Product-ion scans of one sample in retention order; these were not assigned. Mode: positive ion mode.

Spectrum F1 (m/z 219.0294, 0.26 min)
90.977 (35), 104.071 (35), 104.110 (106), 136.943 (23), 147.077 (33), 148.014 (38), 149.994 (79), 150.021 (31), 150.977 (27), 172.030 (42), 177.065 (71), 190.054 (83), 213.036 (30), 219.028 (999)

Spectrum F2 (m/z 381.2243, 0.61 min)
126.056 (354), 132.104 (156), 137.047 (250), 138.057 (379), 144.067 (380), 168.066 (83), 186.078 (315), 203.138 (66), 204.089 (999), 205.093 (65), 250.130 (580), 251.134 (129), 379.175 (92), 379.198 (83)

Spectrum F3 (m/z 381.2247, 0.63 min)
120.083 (101), 126.056 (423), 137.048 (280), 138.055 (284), 144.066 (363), 156.078 (101), 168.066 (162), 186.079 (220), 204.089 (999), 205.091 (153), 250.130 (875), 251.134 (99), 343.188 (127), 379.173 (134)

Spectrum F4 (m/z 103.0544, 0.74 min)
95.050 (100), 103.053 (999)

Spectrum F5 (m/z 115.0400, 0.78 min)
87.044 (254), 115.039 (999)

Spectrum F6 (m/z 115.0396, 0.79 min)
87.044 (257), 115.040 (999)

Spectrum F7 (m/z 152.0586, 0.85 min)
84.081 (31), 85.024 (30), 112.051 (34), 132.050 (30), 133.069 (44), 135.030 (140), 136.012 (54), 136.042 (57), 152.060 (999)

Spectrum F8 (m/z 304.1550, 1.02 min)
84.079 (633), 86.095 (999), 116.072 (577), 129.099 (504), 141.065 (513), 143.121 (642), 175.109 (706), 183.079 (816), 187.068 (623), 187.144 (495), 191.108 (513), 200.099 (559), 215.141 (706), 302.148 (504)

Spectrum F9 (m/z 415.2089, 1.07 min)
120.083 (107), 126.055 (386), 137.047 (910), 138.055 (289), 144.067 (156), 166.089 (132), 168.067 (89), 186.080 (204), 204.089 (927), 205.092 (89), 250.131 (999), 251.132 (93), 253.091 (56), 413.199 (71)

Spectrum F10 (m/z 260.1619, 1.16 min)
84.082 (276), 86.095 (360), 101.073 (189), 127.050 (229), 129.069 (400), 130.089 (306), 132.102 (561), 143.117 (196), 147.116 (186), 197.129 (591), 242.151 (944), 243.137 (999), 244.140 (241), 260.158 (810)

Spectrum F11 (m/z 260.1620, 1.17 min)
84.046 (173), 86.096 (659), 129.066 (209), 130.077 (122), 132.105 (506), 143.080 (130), 147.113 (180), 185.131 (150), 197.132 (458), 225.120 (164), 242.153 (554), 243.137 (999), 244.129 (157), 244.150 (129)

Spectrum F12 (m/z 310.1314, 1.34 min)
83.086 (364), 116.072 (256), 120.082 (323), 137.050 (168), 163.153 (196), 166.088 (323), 213.125 (307), 245.228 (299), 247.247 (323), 263.237 (317), 265.252 (397), 266.108 (173), 292.119 (243), 310.132 (999)

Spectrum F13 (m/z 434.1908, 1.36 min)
169.103 (56), 170.101 (54), 183.114 (48), 189.124 (48), 201.075 (85), 204.094 (75), 250.130 (72), 323.164 (51), 392.184 (71), 416.188 (93), 432.157 (56), 432.214 (103), 432.246 (95), 434.189 (999)

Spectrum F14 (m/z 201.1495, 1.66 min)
86.096 (999), 110.072 (88), 116.069 (58), 120.080 (79), 130.098 (41), 132.100 (42), 144.099 (40), 158.094 (93), 175.122 (402), 178.117 (44), 184.100 (61), 185.102 (71), 199.183 (40), 201.150 (641)

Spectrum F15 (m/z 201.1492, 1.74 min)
86.096 (999), 87.099 (85), 112.075 (33), 114.066 (45), 116.071 (47), 130.097 (97), 156.114 (81), 158.093 (102), 175.121 (456), 176.121 (42), 199.183 (51), 201.150 (679)

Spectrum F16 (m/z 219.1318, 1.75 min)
86.097 (605), 110.071 (409), 120.081 (53), 132.102 (72), 138.067 (78), 156.078 (999), 157.080 (158), 157.135 (997), 158.140 (56), 166.059 (67), 172.135 (164), 175.124 (56), 185.131 (337), 207.127 (70)

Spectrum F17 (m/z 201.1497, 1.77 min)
86.096 (999), 116.073 (48), 158.095 (56), 175.121 (443), 201.149 (617)

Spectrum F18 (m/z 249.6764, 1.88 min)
86.096 (999), 87.100 (87), 116.072 (41), 129.103 (38), 130.089 (40), 140.083 (51), 147.114 (36), 158.093 (69), 175.121 (439), 176.124 (40), 199.183 (679), 200.187 (88), 227.178 (205), 248.117 (330)

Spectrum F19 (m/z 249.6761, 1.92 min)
84.080 (43), 86.096 (999), 87.100 (98), 110.071 (88), 120.084 (39), 129.103 (68), 147.115 (59), 158.095 (76), 175.121 (457), 199.183 (601), 200.184 (95), 227.179 (206), 248.120 (81), 248.144 (150)

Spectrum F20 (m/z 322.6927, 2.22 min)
86.096 (999), 87.099 (51), 158.093 (96), 175.122 (80), 183.114 (49), 201.125 (335), 215.116 (62), 229.120 (397), 230.125 (63), 232.143 (89), 286.163 (123), 303.180 (297), 304.178 (319), 322.693 (419)

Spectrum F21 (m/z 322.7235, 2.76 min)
84.081 (39), 86.096 (348), 129.103 (42), 130.088 (89), 143.119 (999), 144.122 (84), 147.114 (180), 171.115 (347), 182.084 (43), 187.145 (135), 197.131 (36), 215.143 (45), 260.199 (86), 322.724 (118)

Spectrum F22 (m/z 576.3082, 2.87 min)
86.096 (541), 120.081 (243), 136.078 (231), 215.141 (780), 217.139 (270), 225.127 (211), 229.157 (204), 243.136 (544), 245.134 (233), 374.178 (335), 487.260 (263), 573.339 (230), 574.317 (308), 576.308 (999)

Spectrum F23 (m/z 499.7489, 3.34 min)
86.097 (126), 136.077 (210), 147.115 (107), 201.126 (999), 202.128 (93), 217.085 (58), 229.121 (465), 229.156 (370), 230.123 (49), 278.156 (117), 330.167 (47), 490.744 (328), 491.245 (192), 499.750 (306)

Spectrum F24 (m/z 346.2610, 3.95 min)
137.060 (128), 140.143 (112), 155.108 (134), 160.134 (178), 177.055 (155), 232.156 (112), 253.134 (122), 291.189 (116), 293.178 (110), 294.222 (116), 298.166 (203), 344.154 (118), 344.220 (244), 346.260 (999)

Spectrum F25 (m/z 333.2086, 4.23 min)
86.098 (378), 109.101 (364), 130.066 (357), 167.090 (357), 190.126 (400), 199.151 (378), 269.175 (521), 272.208 (621), 292.233 (442), 314.148 (371), 314.178 (999), 315.195 (621), 317.213 (642), 333.208 (385)

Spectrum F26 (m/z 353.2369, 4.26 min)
86.097 (250), 93.070 (203), 111.043 (112), 136.081 (109), 143.089 (138), 189.168 (163), 198.097 (109), 233.170 (109), 319.232 (163), 335.242 (161), 351.181 (214), 351.199 (178), 351.237 (355), 353.236 (999)

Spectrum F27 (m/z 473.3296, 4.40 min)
86.095 (775), 135.120 (509), 147.115 (702), 153.127 (472), 201.168 (648), 206.122 (509), 218.163 (520), 345.142 (618), 455.278 (509), 458.277 (648), 470.331 (999), 471.224 (563), 471.263 (515), 471.305 (714)

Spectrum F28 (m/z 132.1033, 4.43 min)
86.096 (999), 87.101 (149), 100.941 (58), 113.965 (79), 132.104 (938)

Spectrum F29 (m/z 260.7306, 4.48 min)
83.084 (355), 112.079 (439), 117.073 (355), 143.041 (308), 147.122 (336), 183.122 (364), 187.135 (355), 196.090 (327), 203.048 (299), 216.083 (327), 229.211 (308), 234.211 (318), 241.193 (336), 243.220 (999)

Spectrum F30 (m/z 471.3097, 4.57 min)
117.070 (474), 133.101 (676), 137.049 (510), 148.122 (520), 158.122 (999), 161.135 (671), 171.120 (546), 175.152 (655), 185.137 (551), 451.268 (458), 453.300 (806), 454.316 (520), 469.336 (718), 471.306 (983)

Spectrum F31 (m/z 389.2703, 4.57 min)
147.118 (283), 159.119 (429), 173.134 (302), 271.169 (287), 335.239 (261), 353.251 (999), 354.261 (268), 355.259 (388), 369.243 (227), 371.263 (593), 372.263 (313), 387.182 (291), 387.256 (570), 389.275 (928)

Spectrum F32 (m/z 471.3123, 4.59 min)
119.086 (461), 131.087 (640), 137.049 (437), 145.101 (582), 158.118 (364), 159.119 (606), 175.151 (495), 191.145 (616), 391.297 (432), 407.289 (490), 451.330 (475), 453.300 (752), 469.274 (999), 469.324 (383)

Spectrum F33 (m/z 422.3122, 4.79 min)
84.079 (828), 161.133 (521), 225.164 (599), 325.252 (500), 335.242 (578), 353.253 (450), 369.251 (828), 371.259 (856), 387.253 (871), 389.273 (550), 405.264 (557), 407.283 (999), 420.248 (514), 420.280 (571)

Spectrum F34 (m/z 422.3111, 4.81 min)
84.081 (898), 160.139 (579), 295.228 (999), 351.240 (697), 353.248 (571), 369.244 (991), 371.264 (831), 372.266 (705), 387.249 (629), 404.229 (562), 405.270 (554), 407.289 (730), 420.259 (697), 420.322 (604)

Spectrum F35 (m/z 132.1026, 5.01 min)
86.097 (999), 132.103 (808)

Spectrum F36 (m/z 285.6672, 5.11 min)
145.102 (202), 175.119 (242), 181.090 (270), 197.090 (230), 200.117 (198), 215.123 (491), 224.131 (444), 233.132 (999), 242.141 (551), 251.144 (682), 254.147 (234), 260.150 (313), 263.153 (424), 272.157 (404)

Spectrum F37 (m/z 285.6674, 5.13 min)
157.077 (235), 206.121 (212), 215.120 (795), 224.127 (999), 233.140 (390), 242.140 (409), 244.866 (185), 245.146 (189), 251.143 (189), 254.148 (261), 260.148 (708), 263.156 (318), 272.158 (325), 274.156 (272)

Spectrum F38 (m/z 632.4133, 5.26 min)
120.082 (69), 159.121 (65), 355.260 (105), 356.269 (47), 411.218 (61), 429.233 (149), 430.240 (52), 432.194 (50), 447.245 (320), 448.245 (147), 460.200 (60), 465.253 (66), 623.392 (44), 632.413 (999)

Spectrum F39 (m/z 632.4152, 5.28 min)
86.097 (60), 159.120 (55), 355.265 (129), 373.274 (133), 429.235 (174), 430.232 (55), 446.283 (60), 447.243 (265), 448.249 (103), 465.250 (116), 575.355 (59), 629.353 (62), 630.378 (68), 632.414 (999)

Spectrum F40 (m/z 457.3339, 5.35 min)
95.088 (457), 131.085 (439), 145.104 (572), 151.114 (451), 173.136 (999), 201.165 (481), 203.181 (500), 337.177 (457), 393.239 (873), 439.326 (530), 440.333 (608), 442.327 (439), 455.304 (933), 457.340 (987)

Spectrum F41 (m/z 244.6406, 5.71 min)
81.070 (102), 136.120 (123), 141.075 (116), 145.099 (189), 146.083 (119), 147.120 (189), 159.117 (231), 168.042 (112), 177.089 (112), 203.063 (105), 215.126 (221), 224.125 (547), 233.133 (999), 242.137 (614)

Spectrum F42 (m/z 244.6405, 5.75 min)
97.102 (49), 109.001 (54), 121.099 (46), 137.055 (54), 147.121 (52), 177.087 (72), 182.079 (50), 185.133 (89), 187.147 (78), 197.104 (58), 224.131 (378), 233.132 (289), 234.240 (69), 242.138 (999)

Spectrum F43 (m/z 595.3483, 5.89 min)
124.076 (41), 180.104 (999), 181.107 (98), 303.172 (542), 304.176 (96), 305.189 (109), 345.184 (42), 468.249 (33), 470.265 (68), 593.333 (98), 595.348 (156)

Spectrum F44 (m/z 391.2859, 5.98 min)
119.089 (212), 147.118 (164), 161.133 (316), 199.148 (216), 309.260 (293), 327.275 (181), 337.253 (212), 353.248 (434), 355.267 (696), 356.291 (262), 371.263 (338), 373.276 (999), 374.279 (474), 389.270 (731)

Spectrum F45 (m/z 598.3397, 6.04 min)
146.059 (73), 162.057 (643), 163.058 (74), 180.104 (311), 190.054 (285), 208.062 (999), 209.064 (98), 272.156 (64), 303.170 (166), 355.268 (71), 373.279 (67), 595.359 (89), 596.351 (86), 598.344 (73)

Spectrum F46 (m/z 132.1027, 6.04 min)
86.096 (633), 87.098 (45), 122.017 (37), 129.068 (39), 132.104 (999)

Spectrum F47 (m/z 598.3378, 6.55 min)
146.061 (142), 159.119 (55), 162.056 (622), 163.059 (62), 190.052 (218), 191.057 (51), 192.074 (55), 208.064 (999), 209.066 (69), 299.263 (75), 355.265 (355), 356.271 (101), 562.314 (87), 595.374 (119)

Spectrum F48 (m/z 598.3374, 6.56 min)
146.064 (45), 162.057 (460), 163.059 (36), 190.051 (194), 191.053 (44), 208.062 (999), 209.065 (145), 299.260 (56), 337.252 (33), 355.266 (315), 356.267 (77), 373.273 (43), 562.316 (53), 580.322 (67)

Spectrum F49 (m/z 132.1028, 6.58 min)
86.096 (999), 87.098 (159), 113.965 (33), 132.104 (980)

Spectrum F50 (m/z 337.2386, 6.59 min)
156.084 (70), 163.112 (63), 254.157 (63), 254.187 (65), 282.101 (67), 291.236 (76), 300.259 (118), 305.125 (65), 307.665 (76), 320.838 (93), 321.293 (114), 323.134 (65), 335.221 (556), 337.234 (999)

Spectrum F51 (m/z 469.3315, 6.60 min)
81.069 (34), 95.085 (46), 119.086 (32), 125.002 (83), 133.103 (34), 135.114 (32), 159.119 (30), 184.076 (999), 185.081 (58), 275.169 (32), 285.246 (191), 439.322 (32), 451.322 (132), 469.331 (256)

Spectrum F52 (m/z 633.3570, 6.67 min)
85.031 (37), 130.085 (52), 144.104 (52), 157.049 (26), 157.104 (28), 274.111 (31), 282.281 (34), 300.291 (39), 318.302 (315), 319.306 (89), 630.375 (30), 630.435 (34), 631.350 (29), 633.356 (999)

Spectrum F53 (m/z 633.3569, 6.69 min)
85.028 (87), 119.085 (39), 130.087 (73), 145.062 (53), 157.098 (40), 159.118 (50), 175.064 (109), 282.280 (42), 300.296 (52), 318.300 (508), 319.304 (133), 411.275 (56), 631.399 (128), 633.358 (999)

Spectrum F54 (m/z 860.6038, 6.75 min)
184.076 (266), 468.311 (999), 469.314 (253)

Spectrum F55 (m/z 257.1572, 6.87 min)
83.084 (150), 93.072 (165), 107.085 (193), 168.090 (141), 170.081 (222), 178.095 (191), 184.087 (141), 198.109 (156), 205.931 (165), 216.125 (167), 225.134 (912), 234.140 (999), 237.143 (294), 246.152 (468)

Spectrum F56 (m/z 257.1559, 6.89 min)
95.089 (268), 109.103 (222), 149.136 (227), 170.082 (287), 177.088 (240), 199.069 (278), 219.077 (204), 225.106 (333), 225.137 (805), 226.125 (208), 228.136 (282), 234.147 (999), 246.153 (564), 247.101 (204)

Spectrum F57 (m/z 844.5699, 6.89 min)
311.260 (446), 312.265 (89), 357.280 (33), 391.230 (35), 397.312 (41), 415.320 (36), 434.269 (86), 452.279 (999), 453.282 (178), 454.292 (41), 454.331 (99)

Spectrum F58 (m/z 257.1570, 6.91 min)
95.085 (534), 157.065 (199), 180.090 (205), 182.092 (205), 204.108 (261), 205.058 (192), 215.060 (199), 216.126 (422), 225.138 (484), 234.138 (999), 237.142 (279), 239.150 (199), 246.152 (422), 255.155 (440)

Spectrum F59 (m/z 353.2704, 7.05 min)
95.086 (700), 121.104 (354), 133.103 (287), 135.115 (370), 163.152 (290), 261.226 (916), 262.223 (287), 334.315 (458), 335.308 (999), 351.213 (287), 351.255 (501), 351.307 (450), 351.338 (601), 353.271 (525)

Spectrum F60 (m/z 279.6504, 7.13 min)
86.096 (260), 104.110 (168), 121.101 (168), 124.999 (296), 131.005 (168), 162.952 (224), 174.948 (178), 184.075 (999), 194.119 (194), 210.966 (168), 240.105 (744), 257.109 (204), 264.111 (178), 270.148 (189)

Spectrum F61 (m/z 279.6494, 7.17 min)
95.088 (407), 97.102 (469), 104.105 (567), 124.997 (999), 136.929 (444), 153.095 (395), 178.054 (432), 184.074 (407), 184.088 (419), 190.981 (518), 237.119 (444), 240.095 (703), 247.139 (419), 258.130 (567)

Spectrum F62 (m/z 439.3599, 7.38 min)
85.028 (138), 95.084 (176), 109.100 (130), 119.084 (119), 121.104 (199), 165.097 (161), 189.164 (251), 191.182 (169), 207.175 (147), 219.174 (157), 421.342 (268), 423.327 (187), 437.339 (332), 439.356 (999)

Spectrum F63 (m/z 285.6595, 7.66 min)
86.102 (222), 104.111 (193), 159.059 (175), 180.960 (409), 184.075 (602), 189.949 (175), 210.971 (240), 216.978 (245), 230.995 (175), 246.859 (175), 265.126 (187), 268.301 (543), 276.979 (193), 277.161 (999)

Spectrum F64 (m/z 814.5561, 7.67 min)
104.108 (107), 146.984 (40), 313.276 (50), 459.251 (357), 460.254 (65), 518.323 (999), 519.327 (269), 520.324 (57), 544.338 (84), 545.342 (32)

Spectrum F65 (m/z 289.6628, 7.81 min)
81.070 (654), 147.011 (581), 158.037 (563), 167.045 (527), 177.036 (654), 184.075 (745), 188.921 (726), 206.927 (563), 240.959 (599), 256.018 (999), 268.128 (545), 269.162 (545), 270.972 (926), 282.109 (745)

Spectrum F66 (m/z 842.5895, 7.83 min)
104.107 (74), 146.983 (34), 339.292 (44), 485.266 (285), 486.269 (71), 544.340 (999), 545.342 (313), 546.346 (44)

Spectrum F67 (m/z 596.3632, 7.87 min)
104.107 (78), 122.061 (135), 158.082 (133), 176.093 (91), 180.104 (308), 181.108 (77), 184.075 (380), 301.159 (999), 302.160 (203), 305.186 (91), 542.324 (260), 593.338 (152), 594.338 (76), 596.367 (621)

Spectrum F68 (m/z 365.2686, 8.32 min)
79.054 (22), 98.074 (20), 109.103 (20), 123.046 (47), 149.111 (44), 162.922 (21), 283.939 (21), 345.287 (23), 345.330 (61), 346.325 (26), 349.281 (28), 363.257 (203), 363.339 (121), 365.268 (999)

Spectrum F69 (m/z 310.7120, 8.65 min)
97.990 (196), 121.099 (111), 133.103 (106), 231.161 (243), 240.165 (417), 249.173 (245), 267.967 (139), 280.214 (113), 289.859 (120), 292.270 (999), 299.203 (938), 299.675 (151), 299.703 (358), 308.213 (238)

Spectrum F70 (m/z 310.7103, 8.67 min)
109.107 (101), 116.004 (125), 121.101 (177), 231.163 (118), 240.168 (691), 241.180 (113), 249.173 (150), 258.177 (123), 292.263 (780), 293.270 (143), 296.705 (212), 299.207 (999), 299.705 (529), 308.210 (354)

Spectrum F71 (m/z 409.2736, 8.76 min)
98.984 (140), 109.103 (75), 149.061 (81), 155.013 (614), 183.044 (999), 183.116 (71), 207.219 (63), 283.264 (69), 367.227 (72), 393.250 (92), 407.272 (69), 407.298 (72), 407.365 (127), 409.273 (404)

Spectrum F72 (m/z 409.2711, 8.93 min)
97.066 (87), 98.985 (377), 121.102 (112), 127.020 (91), 150.061 (89), 155.011 (631), 175.152 (100), 183.042 (999), 184.048 (191), 212.107 (95), 329.205 (144), 407.265 (129), 407.310 (165), 409.273 (531)

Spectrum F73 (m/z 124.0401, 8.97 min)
123.091 (19), 123.890 (17), 124.040 (999), 124.088 (299)

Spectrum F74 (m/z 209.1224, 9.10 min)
104.990 (101), 121.102 (85), 138.137 (89), 143.995 (93), 145.094 (142), 149.001 (142), 149.016 (194), 149.055 (89), 149.103 (89), 150.062 (93), 167.024 (295), 167.118 (133), 204.199 (138), 209.121 (999)

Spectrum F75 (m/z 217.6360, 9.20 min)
82.070 (78), 95.085 (106), 121.098 (78), 123.121 (106), 131.004 (641), 149.016 (391), 149.133 (104), 167.023 (335), 197.122 (594), 197.202 (82), 198.120 (172), 206.127 (999), 215.133 (217), 216.070 (92)

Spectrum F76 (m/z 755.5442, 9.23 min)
184.074 (77), 374.265 (34), 377.268 (249), 378.275 (45), 386.263 (47), 399.271 (49), 399.768 (34), 401.269 (999), 402.272 (259), 576.408 (46)

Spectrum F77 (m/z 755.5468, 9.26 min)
184.076 (127), 337.205 (36), 377.267 (280), 378.271 (73), 398.271 (31), 399.270 (91), 399.775 (63), 401.269 (999), 402.270 (237), 403.275 (35), 551.901 (35), 576.906 (37), 734.515 (55)

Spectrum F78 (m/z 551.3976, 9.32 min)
131.071 (100), 184.076 (163), 197.124 (129), 267.068 (79), 319.196 (77), 337.208 (462), 369.337 (366), 370.342 (97), 374.263 (999), 374.765 (493), 375.263 (227), 405.348 (94), 549.393 (81), 551.402 (97)

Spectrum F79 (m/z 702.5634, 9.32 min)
97.102 (47), 125.004 (53), 153.124 (47), 184.075 (775), 185.078 (55), 229.152 (87), 347.254 (236), 348.290 (999), 349.292 (239), 350.293 (49), 377.270 (660), 378.273 (304), 699.471 (55), 700.458 (68)

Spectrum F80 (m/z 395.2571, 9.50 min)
95.087 (35), 97.097 (35), 119.085 (55), 123.117 (66), 146.107 (34), 163.151 (35), 187.152 (43), 211.151 (36), 289.255 (109), 379.335 (49), 381.300 (98), 393.297 (67), 393.338 (45), 395.255 (999)

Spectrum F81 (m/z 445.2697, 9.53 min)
121.104 (35), 149.101 (40), 151.080 (67), 165.097 (30), 191.105 (44), 205.026 (29), 262.194 (32), 265.191 (28), 317.248 (76), 337.271 (56), 425.308 (39), 443.319 (646), 443.353 (301), 445.269 (999)

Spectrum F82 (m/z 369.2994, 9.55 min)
81.070 (30), 86.099 (30), 132.109 (45), 215.069 (37), 231.149 (32), 313.201 (29), 320.187 (24), 331.229 (32), 332.248 (33), 334.176 (28), 350.266 (29), 350.778 (37), 367.224 (27), 369.297 (999)

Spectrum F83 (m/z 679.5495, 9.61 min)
349.272 (599), 350.274 (153), 353.268 (999), 354.273 (108)

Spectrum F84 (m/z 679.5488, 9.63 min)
349.273 (514), 350.277 (118), 351.231 (37), 353.268 (999), 354.271 (131)

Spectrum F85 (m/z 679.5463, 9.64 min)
347.257 (39), 349.272 (528), 350.276 (210), 351.232 (34), 353.268 (999), 354.271 (135)

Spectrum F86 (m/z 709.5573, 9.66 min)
349.273 (66), 350.277 (42), 353.268 (999), 354.272 (232), 379.283 (893), 380.287 (210), 381.289 (31)

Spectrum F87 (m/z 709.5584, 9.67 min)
349.274 (44), 350.276 (45), 353.269 (999), 354.272 (188), 363.266 (30), 379.283 (822), 380.287 (180)

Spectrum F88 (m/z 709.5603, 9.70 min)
349.275 (63), 350.276 (39), 353.269 (999), 354.273 (201), 379.284 (815), 380.287 (205)

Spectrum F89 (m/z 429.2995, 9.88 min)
95.086 (28), 119.088 (29), 120.081 (144), 139.126 (32), 149.102 (80), 151.074 (36), 166.087 (99), 167.089 (32), 189.126 (48), 409.346 (51), 413.381 (34), 427.298 (91), 427.361 (81), 429.298 (999)

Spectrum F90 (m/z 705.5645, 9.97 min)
125.001 (36), 184.075 (562), 185.077 (35), 345.240 (64), 349.224 (32), 349.273 (796), 350.306 (999), 351.305 (145), 352.308 (39), 379.286 (585), 380.290 (131), 703.424 (35), 703.573 (162)

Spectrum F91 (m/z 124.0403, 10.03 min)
123.055 (36), 123.092 (65), 124.040 (999), 124.087 (542)

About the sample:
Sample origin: Mus musculus
MS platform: maXis
Preparation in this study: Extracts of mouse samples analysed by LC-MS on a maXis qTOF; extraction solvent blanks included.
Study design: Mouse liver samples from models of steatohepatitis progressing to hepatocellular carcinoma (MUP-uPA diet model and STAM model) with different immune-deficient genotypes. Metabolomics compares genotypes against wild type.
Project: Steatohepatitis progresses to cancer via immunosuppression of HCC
